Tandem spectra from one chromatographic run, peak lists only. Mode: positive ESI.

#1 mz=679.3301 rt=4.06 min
{"mass": [365.1365, 679.3282, 366.1369, 337.1038, 677.4016, 677.3521, 365.1863, 335.2187, 381.1219, 369.1718, 676.4086, 227.1212, 351.1585, 281.1896, 336.2230, 365.2256, 349.1601, 677.1882, 363.2124, 183.1086, 661.4111, 127.1073, 175.1092, 367.1429, 237.1046, 313.0465, 487.2415, 665.3535, 676.9700, 675.4010, 228.1029, 80.0470, 330.1207, 663.4264, 659.3364, 149.1064],
 "i": [100, 50, 25, 22, 15, 13, 11, 11, 8, 7, 7, 6, 5, 5, 5, 5, 5, 5, 5, 5, 5, 4, 4, 4, 4, 4, 4, 4, 4, 4, 4, 4, 4, 4, 4, 3]}

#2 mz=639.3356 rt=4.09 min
{"mass": [639.3350, 637.3203, 636.4174, 321.1042, 297.1885, 335.2195, 621.3566, 261.1104, 581.2515, 135.1140, 181.0825, 335.1924, 636.3268, 338.1037, 389.2005, 369.1987, 636.3734, 420.3025, 349.1683, 249.1398, 336.2220, 457.1494, 137.0944, 337.1094, 295.2256, 265.1827, 435.2040, 623.3468, 317.1810, 425.1945, 439.2354, 463.2347, 124.1241, 125.0969, 409.2960, 457.4227],
 "i": [100, 31, 9, 8, 8, 8, 7, 7, 7, 7, 6, 6, 6, 6, 6, 5, 5, 5, 5, 5, 5, 5, 5, 5, 5, 5, 5, 5, 4, 4, 4, 4, 4, 4, 4, 4]}

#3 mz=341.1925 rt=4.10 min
{"mass": [341.1938, 163.0727, 339.2531, 339.1174, 339.1889, 163.1427, 305.1255, 285.1261, 215.0569, 158.1098, 163.1099, 178.1264, 317.1655, 167.0677, 297.1558, 320.0393, 317.1984, 205.1537, 227.1167, 111.0750, 197.1177, 332.1711, 153.0690, 191.1089, 201.0769, 287.1187, 312.1541, 339.1646, 209.1388, 223.1191, 161.0947, 263.1140, 267.0967, 307.1921, 249.2289, 302.1720],
 "i": [100, 41, 16, 10, 7, 7, 6, 5, 4, 4, 4, 4, 4, 4, 4, 4, 4, 4, 4, 4, 4, 3, 3, 3, 3, 3, 3, 3, 3, 3, 3, 3, 3, 3, 3, 3]}

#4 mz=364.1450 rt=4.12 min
{"mass": [243.1691, 237.1027, 341.1374, 187.0906, 327.2371, 252.1370, 100.0676, 154.9285, 246.1868, 342.1356, 362.3124, 127.0695, 304.1146, 275.2404, 191.0284, 223.1321, 330.2174, 191.1420, 291.1048, 249.1377, 154.0864, 335.7040, 85.0238, 275.1842, 302.1062, 192.1494, 195.1047, 346.2314, 241.2110, 305.1989, 329.2151, 211.1477, 326.1276, 261.0399, 150.0595, 151.0700],
 "i": [100, 83, 83, 75, 74, 66, 62, 58, 58, 58, 58, 57, 57, 55, 53, 53, 53, 51, 51, 49, 47, 47, 45, 45, 45, 43, 43, 43, 41, 41, 41, 40, 40, 38, 36, 36]}

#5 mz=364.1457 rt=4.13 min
{"mass": [341.1340, 329.2386, 125.0922, 344.2334, 157.0901, 159.1146, 107.0782, 125.0555, 211.1270, 127.0754, 195.0966, 208.0443, 145.0972, 201.1652, 265.2695, 172.1015, 218.1288, 249.2009, 99.0434, 249.1074, 303.2340, 99.0764, 203.1796, 306.2169, 164.0633, 179.1456, 140.1058, 241.0477, 247.1368, 277.1112, 311.2048, 315.1423, 318.2697, 347.2617, 181.0848, 187.0924],
 "i": [100, 67, 62, 62, 57, 54, 52, 45, 45, 43, 43, 43, 42, 42, 42, 41, 41, 41, 39, 39, 39, 38, 38, 38, 36, 36, 35, 35, 35, 35, 35, 35, 35, 35, 33, 33]}

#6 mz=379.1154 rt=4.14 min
{"mass": [379.1141, 377.2247, 267.1675, 209.1721, 343.2476, 201.1556, 203.1637, 296.1529, 341.1404, 114.0519, 99.0759, 227.2440, 377.1771, 93.0563, 141.0882, 177.1037, 249.1579, 281.0875, 171.1178, 311.1591, 345.2115, 133.0795, 376.3080, 217.1945, 313.2943, 163.0727, 209.0602, 209.1406, 137.0617, 161.0275, 85.0558, 147.0638, 187.1096, 188.9939, 264.2801, 275.1974],
 "i": [100, 27, 10, 10, 9, 9, 9, 9, 8, 8, 7, 7, 7, 7, 7, 7, 7, 7, 7, 7, 7, 6, 6, 6, 6, 6, 6, 6, 6, 6, 5, 5, 5, 5, 5, 5]}

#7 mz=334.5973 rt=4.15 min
{"mass": [149.0566, 150.0590, 105.0282, 178.9990, 285.0646, 197.0081, 267.0497, 273.0738, 160.9883, 215.0215, 151.0624],
 "i": [100, 32, 32, 9, 8, 6, 6, 4, 4, 4, 4]}

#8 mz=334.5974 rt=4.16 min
{"mass": [149.0564, 105.0287, 150.0594, 197.0096, 215.0211, 267.0525, 285.0626, 151.0621, 179.0005, 160.9873, 273.0763],
 "i": [100, 29, 28, 7, 6, 5, 5, 4, 3, 3, 2]}

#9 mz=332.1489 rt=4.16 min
{"mass": [149.0564, 150.0592, 105.0273],
 "i": [100, 11, 4]}

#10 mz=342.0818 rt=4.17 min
{"mass": [283.0252, 149.0562, 105.0282, 265.0133, 238.9969, 342.0811, 340.1150, 285.0257, 163.0736, 200.9824, 150.0601, 284.0304, 212.9780, 194.9718, 220.9876, 106.0306, 281.0327, 240.0033, 196.9491, 266.0152, 267.0190, 282.0304, 149.0186, 214.9803, 189.1271, 221.0623],
 "i": [100, 100, 94, 21, 17, 16, 13, 11, 10, 9, 8, 8, 7, 7, 7, 6, 5, 4, 4, 3, 3, 3, 3, 2, 2, 2]}

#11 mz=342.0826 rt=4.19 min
{"mass": [283.0249, 149.0568, 105.0287, 163.0716, 342.0819, 238.9989, 265.0150, 340.1123, 284.0313, 182.9690, 285.0270, 150.0584, 283.0641, 281.0319, 212.9803, 267.0160, 106.0329, 195.0093, 200.9840, 307.2393, 220.9847, 268.9987, 317.2666, 340.2575, 113.0942, 180.9756, 191.1002, 227.0991, 263.0227, 305.1663, 332.1629, 194.9713, 208.9593, 327.2840, 96.0392, 106.0125],
 "i": [100, 93, 73, 38, 31, 22, 17, 17, 10, 9, 8, 7, 6, 6, 5, 5, 5, 5, 4, 4, 4, 4, 4, 3, 3, 3, 3, 3, 3, 3, 3, 3, 3, 3, 3, 3]}

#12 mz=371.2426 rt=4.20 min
{"mass": [371.2424, 149.0576, 125.0913, 127.1093, 189.1112, 109.0986, 227.1285, 171.1008, 228.1225, 167.1408, 300.1069, 369.2883, 320.1016, 227.0551, 369.2597, 84.0742, 325.2331, 205.0765, 279.2345, 339.6689, 143.0936, 286.1113, 89.0528, 153.0864, 319.0987, 165.0860, 308.1118, 163.0752, 259.2416, 81.0629, 320.1408, 230.1137, 237.0782, 278.0861, 137.0939, 265.1342],
 "i": [100, 23, 17, 13, 12, 7, 5, 5, 4, 3, 3, 3, 3, 3, 3, 2, 2, 2, 2, 2, 2, 2, 2, 2, 2, 2, 2, 2, 2, 2, 2, 2, 2, 2, 2, 2]}

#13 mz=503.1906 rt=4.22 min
{"mass": [149.0562, 193.0834, 150.0601, 293.1016, 337.1276, 501.2924, 194.0862, 105.0268, 294.1029, 338.1306, 163.0713],
 "i": [100, 28, 13, 8, 8, 5, 5, 3, 3, 3, 2]}

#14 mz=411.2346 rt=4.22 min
{"mass": [411.2365, 409.2503, 373.2494, 195.0975, 396.2859, 141.0860, 328.1565, 409.1574, 151.0720, 256.1195, 277.2131, 347.2593, 389.1977, 402.4694, 125.0773, 165.1641, 393.2637, 163.0747, 335.1902, 401.2031, 83.0441, 101.0897, 245.1411, 356.1732, 405.1781, 225.1608, 346.1596, 99.0790, 165.0862, 247.0840, 135.1140, 171.0992, 259.1673, 409.0977, 203.1789, 266.1451],
 "i": [100, 17, 7, 6, 6, 6, 6, 6, 5, 5, 5, 5, 5, 5, 5, 5, 5, 5, 5, 5, 5, 5, 5, 5, 5, 5, 5, 4, 4, 4, 4, 4, 4, 4, 4, 4]}

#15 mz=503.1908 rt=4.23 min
{"mass": [149.0566, 193.0829, 501.2780, 150.0597, 501.3296, 293.1000, 337.1288, 105.0270, 137.0915, 294.1042, 338.1285, 299.2536, 194.0862, 203.0571, 335.1709, 345.7272],
 "i": [100, 26, 16, 13, 11, 7, 7, 5, 3, 3, 3, 2, 2, 2, 2, 2]}

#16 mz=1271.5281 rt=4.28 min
{"mass": [1271.5291, 1211.5038, 1151.4825, 1212.5146, 1031.4387, 1213.5060, 1152.4924, 1091.4714, 972.4052, 1267.5701, 1032.4373, 397.1472, 1153.4778, 971.4248, 589.3270, 1093.4752, 171.1147, 709.3636, 1116.3521, 649.3459, 1269.5439, 1269.6404, 273.1669, 851.3873, 612.9545, 469.2705, 258.1434, 1091.5670, 1268.6484, 1269.5018, 1220.4741, 1229.9707, 193.1004, 219.1058, 291.1944, 955.3958],
 "i": [100, 7, 5, 4, 2, 2, 2, 2, 1, 1, 1, 1, 1, 1, 1, 1, 1, 1, 1, 1, 1, 1, 1, 1, 1, 1, 1, 1, 1, 1, 1, 1, 1, 1, 1, 1]}

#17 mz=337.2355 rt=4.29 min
{"mass": [337.2345, 335.2178],
 "i": [100, 20]}

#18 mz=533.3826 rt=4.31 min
{"mass": [533.3796, 531.3641, 531.2997, 530.3618, 251.1246, 531.2697, 473.3232, 517.3145, 249.1441, 415.2710, 221.1432, 125.0931, 139.0720, 217.0802, 403.2466, 337.1129, 195.0975, 239.1092, 323.0034, 349.2018, 185.0848, 191.0981, 389.2038, 85.0585, 303.1917, 457.2780, 259.1232, 307.1248, 399.1559, 89.0561, 133.0932, 232.1356, 271.0558, 448.2864, 157.0831, 177.1079],
 "i": [100, 60, 13, 9, 8, 7, 6, 5, 5, 5, 5, 5, 3, 3, 3, 3, 3, 3, 3, 3, 3, 3, 3, 3, 3, 3, 3, 3, 3, 3, 3, 3, 3, 3, 3, 3]}

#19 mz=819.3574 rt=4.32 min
{"mass": [819.3550, 759.3326, 815.4771, 817.4842, 579.2688, 815.9681, 505.3095, 506.2887, 282.2788, 791.3568, 423.1945, 479.2930, 699.3202, 817.3094, 497.2614, 267.1280, 227.2024, 503.2612, 504.8232, 517.3388, 647.4106, 335.1937, 267.1542, 378.2442, 442.1666, 637.3755, 761.3491, 815.4089, 816.4059, 817.3985, 345.1581, 585.2830, 817.8464, 153.0842, 295.1796, 315.1118],
 "i": [100, 11, 11, 10, 8, 8, 7, 7, 7, 6, 6, 6, 5, 5, 5, 5, 4, 4, 4, 4, 4, 4, 4, 4, 4, 4, 4, 4, 4, 4, 4, 4, 4, 4, 4, 4]}

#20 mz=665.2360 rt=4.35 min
{"mass": [351.1188, 337.1063, 352.1222, 338.1081, 663.4041, 353.1260, 334.2050, 662.3908, 188.1009, 227.1263, 210.1130, 124.0762, 336.1285, 335.2145, 161.0912, 213.1142, 333.2071, 337.2328, 89.0514, 457.2419, 647.3861, 349.2050],
 "i": [100, 71, 21, 20, 8, 7, 3, 3, 3, 3, 3, 3, 2, 2, 2, 2, 2, 2, 2, 2, 2, 2]}

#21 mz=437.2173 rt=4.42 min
{"mass": [437.2123, 435.2700, 149.0945, 418.3044, 149.0568, 419.2729, 299.1912, 273.1565, 387.1461, 188.0972, 223.1538, 421.2734, 123.0538, 287.0949, 264.1993, 276.1729, 292.2053, 307.0885, 309.1541, 315.2134, 337.1005, 332.1613, 98.9691, 131.0788, 265.1537, 339.2930, 381.1574, 165.0691, 277.1133, 149.1288, 219.1962, 293.1498, 391.2358, 421.3431, 126.0241, 155.0648],
 "i": [100, 37, 15, 12, 12, 11, 11, 10, 10, 9, 9, 9, 9, 9, 8, 8, 8, 8, 8, 8, 8, 8, 7, 7, 7, 7, 7, 7, 7, 7, 7, 7, 7, 7, 6, 6]}

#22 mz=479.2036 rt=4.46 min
{"mass": [479.2073, 477.3084, 459.3255, 147.0969, 362.1279, 440.3827, 425.3145, 227.0599, 381.1366, 458.3362, 207.0615, 217.1783, 463.3044, 166.1280, 349.7075, 442.3681, 461.2570, 127.0715, 444.2817, 231.0462, 251.1777, 299.2046, 322.1762, 340.1374, 476.7595, 207.1726, 269.2156, 307.1313, 443.2788, 204.1775, 477.2021, 205.1204, 350.2332, 169.0518, 183.1255, 229.0824],
 "i": [100, 23, 9, 8, 8, 8, 7, 7, 6, 6, 6, 6, 6, 6, 6, 6, 6, 5, 5, 5, 5, 5, 5, 5, 5, 5, 5, 5, 5, 5, 5, 5, 5, 4, 4, 4]}

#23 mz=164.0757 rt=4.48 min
{"mass": [105.0287, 164.0748, 106.0324, 153.0866, 90.0573],
 "i": [100, 43, 15, 2, 2]}

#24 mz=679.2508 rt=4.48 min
{"mass": [337.1041, 365.1354, 366.1391, 338.1078, 676.4014, 367.1400, 677.4025, 339.1076, 335.2203, 334.1451, 676.9034, 337.2037, 333.1447],
 "i": [100, 81, 32, 25, 5, 4, 4, 4, 3, 3, 3, 2, 2]}

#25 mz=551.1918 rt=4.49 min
{"mass": [149.0562, 193.0836, 150.0596, 341.1017, 548.3677, 549.3378, 105.0294, 194.0876, 385.1292, 385.1726],
 "i": [100, 28, 14, 11, 7, 7, 5, 4, 4, 3]}

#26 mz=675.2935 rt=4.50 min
{"mass": [365.1362, 366.1394, 337.1037, 333.1468, 334.1464, 338.1076, 367.1419],
 "i": [100, 23, 17, 11, 3, 2, 2]}

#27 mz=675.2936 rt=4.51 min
{"mass": [365.1356, 337.1038, 366.1375, 89.0540, 177.1085, 333.1426, 335.2153, 124.0773, 338.1082, 673.4296, 133.0821, 673.3967, 146.0904, 291.2346, 85.0952, 243.1524, 168.1028, 379.1118, 166.0863, 175.0914, 672.3993, 117.0884, 333.2171, 221.1364, 659.3760, 671.4207, 121.0580, 102.0627, 232.1265, 209.1123, 233.1883, 199.1255, 355.2339, 353.2025, 211.1246, 331.1887],
 "i": [100, 24, 20, 9, 7, 7, 5, 5, 5, 5, 5, 5, 4, 4, 4, 4, 3, 3, 3, 3, 3, 3, 3, 3, 3, 3, 3, 2, 2, 2, 2, 2, 2, 2, 2, 2]}

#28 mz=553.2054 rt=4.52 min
{"mass": [553.2043, 551.3190, 551.6554, 149.0546, 333.0939, 551.5655, 89.0558, 334.1057, 166.0900, 537.3419, 133.0817, 550.3215, 232.1285, 551.3740, 431.1706, 193.0840, 550.0671, 124.0768, 109.0977, 550.6282, 177.1086, 245.1326, 367.2437, 388.2919, 163.0743, 549.8020, 227.1262, 291.1935, 221.1401, 293.2085, 243.1491, 85.0931, 150.0662, 188.1004],
 "i": [100, 11, 6, 5, 4, 3, 2, 2, 1, 1, 1, 1, 1, 1, 1, 1, 1, 1, 1, 1, 1, 1, 1, 1, 1, 1, 1, 1, 1, 1, 1, 1, 1, 1]}

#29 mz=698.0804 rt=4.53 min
{"mass": [698.0788, 696.4130, 133.0798, 695.4442, 177.1097, 210.1174, 188.1000, 166.0875, 695.3496, 221.1390, 451.2323, 691.0854, 333.2052, 695.1160, 144.0697, 276.1560, 696.0783, 232.1259, 243.1506, 124.0761, 254.1424, 463.2533, 87.0390, 168.1046, 287.1635, 407.2104, 335.1635, 696.3555, 691.4232, 312.2250, 452.2372, 690.7557],
 "i": [100, 22, 11, 7, 7, 6, 6, 6, 5, 5, 5, 4, 4, 4, 4, 4, 4, 4, 4, 4, 4, 4, 3, 3, 3, 3, 3, 3, 3, 3, 3, 3]}

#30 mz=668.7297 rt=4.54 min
{"mass": [668.7242, 667.0710, 133.0799, 89.0537, 177.1086, 221.1372, 188.0990, 666.7139, 666.4088, 495.2564, 365.1385, 166.0867, 291.2345, 232.1325, 210.1167, 254.1443, 363.1722, 665.7531, 124.0775, 175.0919, 665.3912, 87.0387, 661.7290, 265.1637, 653.3909, 102.0613, 661.4016, 301.8442, 191.1037, 105.0306, 265.1461, 451.2278, 253.1407, 298.1685, 193.1155, 665.4617],
 "i": [100, 28, 14, 10, 10, 8, 7, 6, 6, 5, 5, 5, 5, 4, 4, 4, 4, 4, 4, 4, 4, 3, 3, 3, 3, 3, 3, 3, 3, 3, 3, 3, 3, 3, 3, 3]}

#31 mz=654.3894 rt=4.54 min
{"mass": [654.3839, 652.7266, 652.3874, 133.0836, 177.1091, 365.1331, 89.0530, 166.0885, 652.0403, 188.1016, 291.2307, 333.2138, 85.0940, 210.1168, 124.0757, 232.1302, 221.1358, 209.1098, 247.2044, 289.1881, 407.2108, 495.2532, 362.1258, 651.3743, 311.7057, 451.2281, 265.1666, 243.1494, 235.7932, 165.0888, 311.2013, 363.1769, 168.1021, 144.0718, 276.1522],
 "i": [100, 26, 25, 16, 10, 10, 7, 6, 6, 6, 4, 4, 4, 4, 4, 4, 4, 4, 3, 3, 3, 3, 3, 3, 3, 3, 3, 3, 3, 3, 2, 2, 2, 2, 2]}

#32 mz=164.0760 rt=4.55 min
{"mass": [105.0285, 164.0758, 106.0322],
 "i": [100, 31, 8]}

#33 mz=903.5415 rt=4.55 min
{"mass": [903.5401, 901.5629, 901.0592, 900.5321, 133.0834, 177.1109, 291.2349, 89.0550, 166.0898, 871.0435, 221.1382, 247.2021, 175.0939, 87.0382, 871.5314, 727.4393, 311.2037, 309.1933, 210.1156, 727.9388, 407.2063, 219.1202, 870.5324, 899.5983, 131.0647, 901.7363, 893.0524, 127.1435, 188.1018, 165.0892, 190.1205, 276.1535, 117.0878, 355.2262, 892.5651],
 "i": [100, 19, 13, 4, 3, 2, 2, 2, 2, 1, 1, 1, 1, 1, 1, 1, 1, 1, 1, 1, 1, 1, 1, 1, 1, 1, 1, 1, 1, 1, 1, 1, 1, 1, 1]}

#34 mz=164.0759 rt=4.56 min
{"mass": [105.0287, 164.0762, 106.0319],
 "i": [100, 30, 10]}

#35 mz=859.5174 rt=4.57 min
{"mass": [859.5130, 857.5385, 857.0293, 177.1089, 133.0822, 856.5039, 291.2297, 89.0544, 188.1030, 826.5070, 265.1640, 221.1372, 243.1533, 144.0742, 855.5696, 175.0933, 199.1253, 827.0203, 232.1252, 451.2283, 848.5183, 131.0662, 247.2060, 849.0285, 495.2525, 273.2200, 248.2051, 255.1643, 266.1690, 827.5181, 87.0379, 683.4109, 209.1125, 335.2538, 363.1805, 529.3022],
 "i": [100, 17, 16, 6, 5, 4, 3, 2, 2, 2, 2, 2, 2, 1, 1, 1, 1, 1, 1, 1, 1, 1, 1, 1, 1, 1, 1, 1, 1, 1, 1, 1, 1, 1, 1, 1]}

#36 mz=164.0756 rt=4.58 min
{"mass": [105.0288, 164.0763, 106.0319],
 "i": [100, 32, 9]}

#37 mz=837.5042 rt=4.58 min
{"mass": [837.4997, 835.0211, 835.5184, 133.0818, 834.4886, 177.1107, 291.2322, 89.0535, 247.2036, 804.9970, 221.1377, 265.1620, 804.4968, 175.0923, 309.1886, 188.1001, 87.0384, 131.0656, 292.2358, 165.0858, 166.0868, 805.4940, 155.0972, 495.2580, 243.1502, 827.0111, 311.2000, 144.0712, 335.2557, 833.5310, 161.1178, 199.1211, 190.1181, 287.1743, 127.1432, 573.3366],
 "i": [100, 22, 18, 6, 5, 5, 4, 3, 2, 2, 2, 2, 2, 2, 2, 2, 2, 1, 1, 1, 1, 1, 1, 1, 1, 1, 1, 1, 1, 1, 1, 1, 1, 1, 1, 1]}

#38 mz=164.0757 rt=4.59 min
{"mass": [105.0287, 164.0759, 106.0314],
 "i": [100, 38, 10]}

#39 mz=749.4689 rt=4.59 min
{"mass": [133.0815, 746.9612, 747.4705, 177.1098, 291.2316, 221.1369, 89.0536, 747.9678, 746.4379, 247.2045, 265.1632, 199.1230, 243.1510, 87.0385, 175.0945, 155.0960, 124.0765, 165.0878, 335.2591, 287.1775, 127.1440, 166.0866, 309.1905, 121.0611, 102.0623, 168.1035, 131.0667, 188.0996, 495.2585, 219.1215, 716.4443, 209.1121, 353.2176, 85.0950, 738.4587, 292.2388],
 "i": [100, 94, 78, 74, 60, 46, 45, 37, 36, 31, 30, 26, 20, 17, 17, 16, 13, 13, 13, 12, 11, 11, 11, 11, 11, 9, 9, 8, 8, 8, 8, 8, 8, 7, 7, 7]}

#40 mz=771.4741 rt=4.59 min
{"mass": [769.4845, 768.9771, 133.0826, 177.1105, 291.2312, 768.4529, 221.1376, 89.0542, 247.2059, 265.1631, 124.0781, 175.0937, 199.1236, 87.0394, 155.0973, 131.0649, 243.1531, 166.0874, 144.0750, 165.0885, 760.4694, 254.1436, 451.2294, 209.1151, 335.2568, 117.0867, 85.0953, 728.4177, 738.9600, 292.2358, 287.1740, 311.2006, 121.0616, 738.4589, 309.1891, 353.2187],
 "i": [100, 90, 75, 63, 39, 39, 30, 29, 23, 22, 18, 17, 17, 17, 16, 15, 15, 13, 13, 12, 10, 9, 9, 8, 8, 8, 8, 7, 7, 7, 7, 7, 7, 7, 7, 7]}

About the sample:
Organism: Homo sapiens
Acquired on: maXis
Study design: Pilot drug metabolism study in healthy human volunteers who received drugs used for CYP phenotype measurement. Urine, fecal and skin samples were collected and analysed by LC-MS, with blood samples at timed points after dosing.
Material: skin
Clinical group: healthy
Title: DrugMetabolism
